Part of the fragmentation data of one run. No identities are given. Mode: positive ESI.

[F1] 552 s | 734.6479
Product m/z:
184.073; 337.254; 366.214; 369.353; 385.007; 435.367; 437.405; 461.358; 551.501; 609.250; 635.647; 699.634; 717.505; 717.610
rel. int.:
100; 9; 15; 16; 8; 11; 7; 21; 97; 16; 8; 7; 7; 7

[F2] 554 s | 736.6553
Product m/z:
268.300; 431.283; 619.659; 636.666; 637.669; 701.579
rel. int.:
7; 5; 18; 18; 100; 12

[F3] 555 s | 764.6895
Product m/z:
83.087; 100.113; 367.334; 369.351; 466.400; 579.537; 623.506; 682.630; 702.604; 746.687; 764.691
rel. int.:
1; 14; 1; 4; 1; 5; 1; 2; 3; 2; 100

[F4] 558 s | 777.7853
Product m/z:
59.063; 100.113; 264.268; 642.654; 660.664; 678.676; 759.734; 777.776
rel. int.:
4; 4; 15; 6; 100; 38; 9; 49

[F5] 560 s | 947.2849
Product m/z:
59.063; 100.114; 887.569; 887.622; 947.281
rel. int.:
5; 1; 1; 1; 100

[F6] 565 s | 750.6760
Product m/z:
88.077; 88.113; 477.392; 479.415; 493.427; 494.491; 521.461; 549.488; 550.555; 577.518; 651.688; 732.725; 748.269; 750.668
rel. int.:
1; 15; 1; 1; 1; 1; 1; 3; 1; 1; 3; 1; 1; 100

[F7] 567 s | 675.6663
Product m/z:
360.352; 640.628; 675.665
rel. int.:
13; 100; 12

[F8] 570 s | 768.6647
Product m/z:
149.130; 151.076; 184.073; 191.105; 470.424; 477.432; 550.480; 579.535; 627.535; 686.532; 750.737; 751.628; 751.653; 768.669
rel. int.:
2; 6; 23; 5; 2; 2; 3; 4; 13; 3; 15; 10; 3; 100

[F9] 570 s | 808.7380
Product m/z:
88.114; 184.073; 495.438; 509.416; 523.469; 549.490; 551.508; 577.517; 603.538; 625.516; 749.510; 757.581; 773.617; 791.688
rel. int.:
7; 42; 7; 5; 10; 11; 7; 100; 5; 22; 37; 5; 8; 5

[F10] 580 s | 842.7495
Product m/z:
543.440; 545.457; 547.474; 571.473; 573.487; 597.489; 599.504; 601.519; 807.687; 825.695
rel. int.:
10; 100; 36; 40; 16; 15; 55; 7; 6; 49

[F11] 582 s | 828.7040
Product m/z:
507.440; 509.452; 530.526; 531.437; 561.484; 571.474; 573.485; 575.502; 645.479; 746.627; 769.477; 810.766; 811.674; 828.701
rel. int.:
3; 5; 3; 2; 4; 3; 5; 3; 2; 3; 3; 21; 3; 100

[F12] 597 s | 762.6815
Product m/z:
100.113; 184.073; 185.076; 186.077; 369.352; 519.445; 663.454; 744.732; 745.649
rel. int.:
40; 100; 10; 11; 6; 5; 5; 4; 4

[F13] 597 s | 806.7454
Product m/z:
184.074; 507.436; 509.455; 519.441; 521.455; 533.456; 535.471; 547.470; 549.487; 561.486; 563.503; 575.502; 577.521; 589.518
rel. int.:
13; 35; 100; 16; 22; 35; 31; 72; 20; 67; 13; 21; 7; 25

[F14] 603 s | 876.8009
Product m/z:
74.098; 83.086; 100.113; 572.473; 575.506; 620.473; 873.964; 876.792
rel. int.:
3; 1; 18; 1; 1; 1; 1; 100

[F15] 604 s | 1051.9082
Product m/z:
184.074; 633.647; 637.479; 709.483; 769.653; 795.680; 1000.834; 1033.910; 1051.912
rel. int.:
12; 1; 1; 2; 1; 2; 1; 17; 100

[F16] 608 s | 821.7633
Product m/z:
521.457; 522.456; 523.471; 524.473; 547.469; 548.474; 549.489; 550.489; 551.503; 552.506; 575.503; 576.505; 577.513; 578.522
rel. int.:
19; 36; 38; 63; 39; 100; 17; 32; 8; 16; 25; 62; 22; 50

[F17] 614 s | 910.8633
Product m/z:
262.253; 339.289; 563.501; 577.518; 589.518; 591.535; 611.502; 612.606; 613.516; 623.501; 625.520; 637.518; 892.848; 893.759
rel. int.:
13; 10; 10; 99; 74; 22; 54; 21; 17; 18; 12; 53; 100; 68

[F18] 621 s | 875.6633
Product m/z:
263.236; 265.252; 313.273; 575.500; 576.503; 577.515; 578.518; 601.515; 602.519; 603.536; 604.534; 840.750; 858.759; 872.990
rel. int.:
8; 4; 4; 78; 88; 74; 83; 81; 100; 14; 20; 7; 47; 5

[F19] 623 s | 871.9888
Product m/z:
184.076; 237.234; 264.277; 572.572; 598.503; 599.485; 600.512; 600.651; 601.501; 601.528; 784.593; 854.714; 854.754; 854.826
rel. int.:
12; 32; 7; 100; 21; 14; 29; 7; 14; 50; 25; 64; 9; 94

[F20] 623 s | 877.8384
Product m/z:
575.502; 576.507; 577.511; 578.517; 579.526; 580.529; 601.520; 602.523; 603.526; 604.530; 605.541; 606.542; 842.765; 860.767
rel. int.:
11; 46; 90; 100; 74; 59; 10; 45; 92; 82; 8; 7; 5; 27

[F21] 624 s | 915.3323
Product m/z:
609.866; 610.872; 611.879; 612.885; 613.891; 915.333
rel. int.:
5; 51; 53; 33; 13; 100

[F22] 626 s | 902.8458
Product m/z:
577.513; 578.519; 579.523; 599.500; 600.503; 601.511; 602.519; 603.524; 604.535; 605.538; 628.535; 629.540; 867.768; 885.779
rel. int.:
14; 21; 20; 9; 32; 58; 83; 100; 75; 80; 22; 30; 10; 68

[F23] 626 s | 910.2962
Product m/z:
602.514; 603.524; 604.552; 605.542; 605.841; 606.844; 607.852; 608.864; 609.853; 611.873; 612.892; 627.534; 629.537; 910.298
rel. int.:
10; 17; 9; 13; 17; 12; 23; 15; 11; 5; 8; 6; 10; 100

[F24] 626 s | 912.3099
Product m/z:
264.268; 591.533; 607.854; 608.859; 609.863; 610.872; 611.876; 612.880; 613.516; 614.625; 625.514; 894.862; 895.771; 912.314
rel. int.:
5; 32; 16; 20; 22; 12; 9; 7; 8; 5; 6; 40; 9; 100

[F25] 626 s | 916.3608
Product m/z:
610.869; 611.878; 612.883; 613.890; 897.873
rel. int.:
8; 100; 89; 31; 5

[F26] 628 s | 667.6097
Product m/z:
367.332; 368.340; 369.350; 370.356; 371.358; 372.361; 667.613
rel. int.:
5; 5; 27; 86; 100; 40; 68

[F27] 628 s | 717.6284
Product m/z:
161.134; 184.073; 189.164; 247.242; 369.350; 370.355; 371.358; 372.367; 395.360; 395.377; 396.369; 397.380; 398.388; 717.622
rel. int.:
3; 7; 2; 3; 30; 37; 50; 14; 4; 3; 12; 15; 12; 100

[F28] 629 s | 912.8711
Product m/z:
264.267; 551.500; 565.517; 591.528; 593.548; 599.496; 613.516; 614.626; 615.538; 625.518; 630.617; 632.630; 894.861; 895.779
rel. int.:
19; 7; 8; 16; 7; 9; 9; 12; 15; 6; 26; 100; 30; 17

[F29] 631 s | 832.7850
Product m/z:
343.193; 533.494; 535.509; 537.517; 551.500; 559.506; 561.513; 573.487; 575.500; 577.508; 603.519; 772.555; 815.747; 815.772
rel. int.:
21; 63; 100; 22; 61; 100; 32; 48; 57; 22; 26; 48; 22; 30

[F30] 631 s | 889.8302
Product m/z:
575.501; 576.497; 589.515; 590.519; 591.535; 592.537; 601.518; 602.523; 603.535; 604.536; 615.531; 616.537; 871.865; 872.785
rel. int.:
14; 15; 43; 98; 34; 73; 33; 62; 14; 34; 15; 37; 100; 24

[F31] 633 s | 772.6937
Product m/z:
100.112; 184.072; 343.188; 344.208; 772.695
rel. int.:
30; 7; 3; 2; 100

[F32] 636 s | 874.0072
Product m/z:
573.502; 574.495; 574.589; 575.503; 576.505; 578.519; 591.534; 599.504; 600.504; 601.521; 602.519; 603.531; 838.733; 856.752
rel. int.:
11; 12; 25; 58; 100; 17; 22; 34; 59; 11; 30; 13; 12; 56

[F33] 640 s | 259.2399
Product m/z:
88.078; 95.085; 98.978; 103.135; 105.067; 109.101; 119.079; 133.098; 147.114; 157.096; 158.011; 200.057; 218.072; 259.241
rel. int.:
6; 6; 53; 5; 5; 7; 11; 8; 16; 6; 100; 10; 10; 88

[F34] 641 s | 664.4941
Product m/z:
133.096; 147.112; 257.226; 367.333; 369.350; 496.269; 629.531; 647.425
rel. int.:
4; 6; 4; 7; 100; 6; 10; 8

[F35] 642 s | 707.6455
Product m/z:
59.063; 165.098; 184.077; 190.164; 217.195; 369.356; 397.393; 409.387; 410.390; 630.541; 647.508; 672.586; 690.469; 707.638
rel. int.:
24; 1; 8; 2; 2; 11; 3; 3; 4; 11; 2; 6; 4; 100

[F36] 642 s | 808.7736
Product m/z:
184.073; 313.272; 507.471; 509.497; 535.508; 537.523; 549.485; 551.500; 563.538; 591.570; 625.509; 748.563; 791.750; 808.774
rel. int.:
35; 10; 10; 30; 100; 26; 8; 25; 24; 10; 9; 63; 24; 74

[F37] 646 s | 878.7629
Product m/z:
551.501; 577.515; 579.531; 605.546; 861.788
rel. int.:
6; 93; 93; 100; 4

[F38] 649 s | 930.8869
Product m/z:
575.501; 601.518; 603.534; 605.549; 629.549; 631.565; 633.581; 657.579; 913.821
rel. int.:
6; 58; 50; 13; 33; 100; 64; 10; 19

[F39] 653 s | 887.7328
Product m/z:
565.550; 566.560; 601.521; 602.521; 603.534; 604.538; 630.551; 870.801; 871.784
rel. int.:
4; 7; 51; 100; 10; 18; 6; 5; 5

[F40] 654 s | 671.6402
Product m/z:
369.351; 370.354; 371.357; 372.361; 671.640
rel. int.:
23; 88; 100; 47; 56

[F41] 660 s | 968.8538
Product m/z:
573.494; 601.519; 647.578; 668.598; 669.579; 670.619; 671.597; 697.600; 951.812; 951.855; 968.861
rel. int.:
1; 15; 1; 1; 13; 2; 13; 1; 1; 4; 100

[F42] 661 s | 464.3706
Product m/z:
74.098; 88.115; 100.116; 102.125; 335.167; 342.009; 343.023; 363.203; 429.095; 431.099; 447.099; 447.374; 464.367
rel. int.:
100; 13; 5; 6; 6; 4; 8; 16; 11; 24; 5; 5; 73

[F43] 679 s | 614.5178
Product m/z:
83.085; 100.112; 252.986; 266.999; 281.014; 295.032; 309.078; 549.312; 563.343; 579.374; 579.539; 597.376; 597.455; 614.515
rel. int.:
1; 21; 2; 2; 6; 2; 1; 2; 7; 12; 3; 4; 3; 100

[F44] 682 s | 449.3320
Product m/z:
59.063; 88.113; 102.127; 348.203; 350.342; 354.939; 366.191; 366.212; 389.012; 389.053; 407.189; 414.289; 449.338
rel. int.:
45; 3; 2; 4; 9; 2; 2; 4; 2; 2; 2; 2; 100

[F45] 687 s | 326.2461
Product m/z:
84.082; 88.080; 88.113; 89.118; 100.111; 102.126; 181.016; 199.143; 239.147; 266.029; 284.172; 291.195; 309.227; 326.248
rel. int.:
5; 7; 100; 7; 7; 6; 15; 8; 25; 5; 6; 5; 21; 85

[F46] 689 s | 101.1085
Product m/z:
55.056; 56.060; 59.052; 59.063; 60.048; 83.087; 84.091
rel. int.:
51; 86; 5; 38; 8; 10; 100

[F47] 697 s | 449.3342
Product m/z:
59.063; 88.115; 100.112; 102.131; 308.195; 348.192; 350.339; 366.158; 366.178; 389.015; 389.214; 404.985; 414.297; 449.340
rel. int.:
46; 2; 3; 3; 3; 2; 9; 2; 3; 3; 3; 2; 2; 100

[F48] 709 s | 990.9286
Product m/z:
577.519; 605.549; 633.580; 661.613; 689.644; 691.661; 717.675; 719.688; 905.748; 990.941
rel. int.:
12; 8; 3; 3; 8; 19; 14; 1; 1; 100

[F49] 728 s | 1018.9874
Product m/z:
577.520; 605.550; 633.582; 661.612; 689.644; 717.675; 719.691; 745.705; 1018.974
rel. int.:
2; 6; 5; 21; 5; 6; 18; 4; 100

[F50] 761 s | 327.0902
Product m/z:
77.041; 88.113; 98.985; 152.061; 153.070; 168.056; 174.992; 215.026; 228.092; 233.037; 251.000; 251.047; 266.989; 310.178
rel. int.:
4; 10; 100; 13; 12; 6; 66; 21; 6; 12; 66; 14; 12; 6

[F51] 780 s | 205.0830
Product m/z:
63.931; 78.953; 119.977; 122.941; 127.956; 128.957; 145.014; 145.051; 163.968; 164.034; 169.966; 170.967; 186.993; 187.995
rel. int.:
11; 14; 14; 30; 58; 61; 10; 10; 83; 9; 90; 100; 60; 68

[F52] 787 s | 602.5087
Product m/z:
88.077; 88.113; 525.218; 602.505
rel. int.:
8; 28; 3; 100

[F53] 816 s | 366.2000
Product m/z:
88.113; 201.047; 223.106; 279.094; 366.201
rel. int.:
47; 10; 5; 100; 40

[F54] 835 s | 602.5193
Product m/z:
88.077; 88.113; 525.223; 537.258
rel. int.:
30; 100; 12; 6

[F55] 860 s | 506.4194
Product m/z:
88.114; 116.110; 116.144; 419.261; 471.246; 488.237; 506.421
rel. int.:
22; 4; 100; 6; 5; 5; 44

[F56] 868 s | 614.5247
Product m/z:
83.088; 100.113; 252.984; 266.999; 281.013; 295.029; 549.319; 563.343; 579.374; 597.391; 597.453; 614.517
rel. int.:
2; 24; 1; 2; 6; 2; 1; 6; 9; 3; 2; 100

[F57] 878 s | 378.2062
Product m/z:
88.114; 100.113; 201.046; 256.965; 257.967; 279.093; 295.174; 378.209
rel. int.:
4; 20; 10; 15; 19; 100; 6; 26

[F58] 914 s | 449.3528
Product m/z:
59.063; 350.342
rel. int.:
100; 18

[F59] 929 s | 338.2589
Product m/z:
83.087; 84.082; 88.113; 100.112; 170.089; 212.139; 237.123; 239.143; 254.150; 254.185; 255.143; 296.164; 296.199; 321.195
rel. int.:
9; 19; 43; 100; 7; 10; 12; 41; 9; 9; 25; 11; 23; 8

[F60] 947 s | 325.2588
Product m/z:
88.113; 127.086; 181.061; 196.141; 208.169; 223.108; 224.102; 238.155; 242.185; 264.989; 265.147; 266.186; 283.172; 325.260
rel. int.:
100; 10; 7; 8; 8; 26; 6; 17; 15; 14; 6; 7; 17; 84

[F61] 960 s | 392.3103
Product m/z:
149.023; 150.026; 167.034; 168.038; 280.163
rel. int.:
100; 50; 12; 7; 8

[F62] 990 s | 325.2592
Product m/z:
84.082; 88.114; 127.087; 181.062; 222.978; 223.106; 224.104; 238.155; 241.121; 242.186; 264.991; 283.173; 325.261
rel. int.:
10; 100; 8; 8; 5; 17; 6; 17; 5; 12; 18; 9; 73

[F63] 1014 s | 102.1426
Product m/z:
58.068; 60.047; 60.084; 72.083; 74.099
rel. int.:
100; 91; 48; 20; 69

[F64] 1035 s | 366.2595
Product m/z:
88.114; 201.046; 223.107; 279.094
rel. int.:
49; 10; 4; 100

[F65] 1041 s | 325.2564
Product m/z:
84.082; 88.113; 127.087; 139.015; 196.145; 208.170; 220.973; 223.107; 224.107; 238.156; 242.187; 264.988; 283.171; 325.261
rel. int.:
6; 100; 8; 6; 6; 6; 6; 17; 6; 22; 14; 18; 11; 86

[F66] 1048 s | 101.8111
Product m/z:
58.068; 60.047; 60.084; 72.083; 74.098
rel. int.:
84; 100; 59; 16; 62

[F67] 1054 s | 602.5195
Product m/z:
88.077; 88.114; 525.229
rel. int.:
28; 100; 7

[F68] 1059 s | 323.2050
Product m/z:
98.976; 104.993; 158.967; 159.034; 159.070; 218.951; 219.091; 240.132; 240.171; 256.966; 262.982; 278.924; 281.158; 323.210
rel. int.:
12; 22; 8; 12; 5; 6; 8; 6; 6; 6; 100; 5; 5; 56

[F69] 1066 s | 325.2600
Product m/z:
84.081; 88.113; 196.146; 208.171; 220.971; 223.109; 224.110; 238.155; 242.186; 262.980; 264.986; 266.186; 283.176; 325.260
rel. int.:
9; 100; 6; 6; 10; 22; 6; 21; 14; 7; 20; 6; 11; 76

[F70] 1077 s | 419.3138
Product m/z:
100.111; 127.151; 149.024; 167.029; 192.879; 264.172; 298.879; 298.945; 335.145; 336.159; 336.198; 358.957; 359.036; 419.312
rel. int.:
10; 25; 86; 14; 18; 11; 8; 17; 12; 25; 12; 26; 12; 100

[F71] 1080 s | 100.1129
Product m/z:
53.042; 55.058; 83.088; 100.115
rel. int.:
4; 100; 71; 57

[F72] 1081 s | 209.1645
Product m/z:
59.061; 59.067; 88.114; 124.082; 125.069; 149.017; 149.029; 149.066; 150.066; 167.078; 167.087; 167.125; 192.075; 209.165
rel. int.:
11; 3; 34; 9; 47; 16; 29; 16; 26; 3; 7; 29; 4; 100

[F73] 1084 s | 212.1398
Product m/z:
58.074; 84.082; 89.058; 127.059; 128.045; 133.087; 168.149; 170.091; 170.100; 170.127; 177.115; 195.123; 212.140
rel. int.:
5; 17; 10; 4; 30; 10; 7; 15; 11; 36; 15; 100; 76

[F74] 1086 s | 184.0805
Product m/z:
58.068; 82.999; 84.083; 99.052; 101.009; 101.075; 101.103; 101.119; 124.024; 127.088; 142.064; 143.056; 184.082
rel. int.:
5; 100; 23; 5; 36; 6; 12; 5; 57; 10; 5; 35; 8

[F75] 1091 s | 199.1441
Product m/z:
83.087; 97.992; 98.962; 98.976; 115.047; 116.949; 138.966; 140.002; 140.037; 157.100; 157.974; 158.013; 180.979; 199.145
rel. int.:
6; 10; 13; 100; 16; 10; 12; 18; 16; 27; 57; 63; 18; 88

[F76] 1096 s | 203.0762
Product m/z:
82.999; 101.008; 102.090; 102.967; 125.030; 142.081; 143.018; 143.055; 161.095; 161.969; 162.004; 203.079
rel. int.:
100; 82; 10; 5; 7; 4; 31; 98; 5; 7; 10; 24

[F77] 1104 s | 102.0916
Product m/z:
58.068; 60.048; 60.084; 74.099; 102.093
rel. int.:
9; 100; 14; 5; 94

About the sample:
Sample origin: Homo sapiens
Method: reversed-phase LC-MS, positive mode, QTOF
Material: plasma
Clinical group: scleroderma, high risk, borderline pulmonary pressures
Treatment: rest
Title: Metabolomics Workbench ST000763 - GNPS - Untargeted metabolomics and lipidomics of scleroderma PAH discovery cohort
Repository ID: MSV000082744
